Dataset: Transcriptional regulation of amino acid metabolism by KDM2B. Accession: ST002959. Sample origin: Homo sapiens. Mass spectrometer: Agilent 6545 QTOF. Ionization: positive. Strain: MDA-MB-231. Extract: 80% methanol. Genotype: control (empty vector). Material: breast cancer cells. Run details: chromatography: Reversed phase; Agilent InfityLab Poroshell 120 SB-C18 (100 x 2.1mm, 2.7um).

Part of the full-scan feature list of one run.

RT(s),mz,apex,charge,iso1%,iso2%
72,844.4405,4.5e5,-,-,-
72,328.9978,4.4e5,-,-,-
72,494.8410,4.3e5,-,-,-
72,503.7988,4.2e5,-,-,-
72,796.4180,4.2e5,-,-,-
72,124.0368,3.9e5,-,-,-
72,800.4129,3.7e5,-,-,-
72,323.9684,3.7e5,-,-,-
72,177.0243,3.3e5,-,-,-
72,340.0468,3.2e5,-,-,-
72,778.4453,3.1e5,-,-,-
72,497.8454,2.9e5,-,-,-
72,428.9120,2.6e5,-,-,-
72,476.6864,2.6e5,-,-,-
72,694.5443,2.3e5,-,-,-
72,320.9656,1.2e6,1,36,-
72,218.1858,1.1e6,-,-,-
72,151.0474,1.1e6,-,-,-
72,376.9277,1.1e6,-,-,-
72,449.8810,1.0e6,-,-,-
72,284.8877,9.8e5,-,-,-
72,106.0500,9.6e5,-,-,-
72,378.9239,9.6e5,-,-,-
72,368.9567,8.8e5,-,-,-
72,451.8786,8.4e5,-,-,-
72,367.1385,7.6e5,-,-,-
72,229.9794,7.5e5,-,-,-
72,124.9374,7.0e5,-,-,-
72,509.8372,6.8e5,-,-,-
72,393.9195,6.7e5,-,-,-
72,155.0423,6.2e5,-,-,-
72,246.1803,5.8e5,-,-,-
72,345.8969,5.8e5,-,-,-
72,341.9470,4.4e5,-,-,-
72,383.9717,4.3e5,-,-,-
72,399.9062,4.0e5,-,-,-
72,465.8565,3.4e5,-,-,-
72,370.9541,3.2e5,-,-,-
72,160.9198,2.8e5,-,-,-
72,161.1282,2.7e5,-,-,-
72,527.8552,2.4e5,-,-,-
72,405.9534,1.9e5,-,-,-
73,140.0371,1.4e6,-,-,-
73,289.0159,1.4e6,-,-,-
73,296.0649,1.2e6,-,-,-
73,189.1340,9.6e5,-,-,-
73,511.8824,8.6e5,-,-,-
73,349.9379,8.5e5,-,-,-
73,283.9876,8.4e5,-,-,-
73,399.1442,8.4e5,-,-,-
73,524.9815,6.7e5,-,-,-
73,404.8467,6.1e5,-,-,-
73,360.0744,5.1e5,-,-,-
73,407.8966,5.0e5,-,-,-
73,569.8398,4.7e5,-,-,-
73,336.8385,4.7e5,-,-,-
73,438.9283,4.6e5,-,-,-
73,375.0898,3.9e5,-,-,-
73,382.0566,3.8e5,-,-,-
73,441.9298,3.6e5,-,-,-
73,517.0309,3.6e5,-,-,-
73,571.8369,3.4e5,-,-,-
73,644.9393,3.2e5,-,-,-
73,216.0627,2.9e5,-,-,-
73,326.9722,2.9e5,-,-,-
73,355.9452,2.7e5,-,-,-
73,462.8050,2.0e5,-,-,-
73,276.9846,2.0e5,-,-,-
73,397.0711,2.0e5,-,-,-
74,361.0583,1.4e6,-,-,-
74,327.9562,1.1e6,-,-,-
74,380.9692,1.1e6,-,-,-
74,372.0868,1.0e6,-,-,-
74,481.0173,9.3e5,-,-,-
74,573.8824,8.1e5,-,-,-
74,502.9988,7.4e5,-,-,-
74,408.9747,7.0e5,-,-,-
74,100.9886,5.5e5,-,-,-
74,600.9750,5.2e5,-,-,-
74,445.9720,5.2e5,-,-,-
74,108.0114,5.1e5,-,-,-
74,386.9931,5.0e5,-,-,-
74,349.1214,4.9e5,-,-,-
74,469.8972,4.7e5,-,-,-
74,430.9570,4.4e5,-,-,-
74,353.1071,4.3e5,-,-,-
74,622.9567,4.0e5,-,-,-
74,94.0654,3.7e5,-,-,-
74,238.0441,3.2e5,-,-,-
74,480.0331,2.9e5,-,-,-
74,322.1097,2.5e5,-,-,-
74,496.9913,2.2e5,-,-,-
74,385.3852,1.9e5,-,-,-
74,350.1047,1.4e6,-,-,-
74,205.0677,1.1e6,-,-,-
74,87.0444,9.8e5,-,-,-
74,86.0604,8.1e5,-,-,-
74,254.1490,7.9e5,-,-,-
74,317.0945,7.4e5,-,-,-
74,437.0528,6.8e5,-,-,-
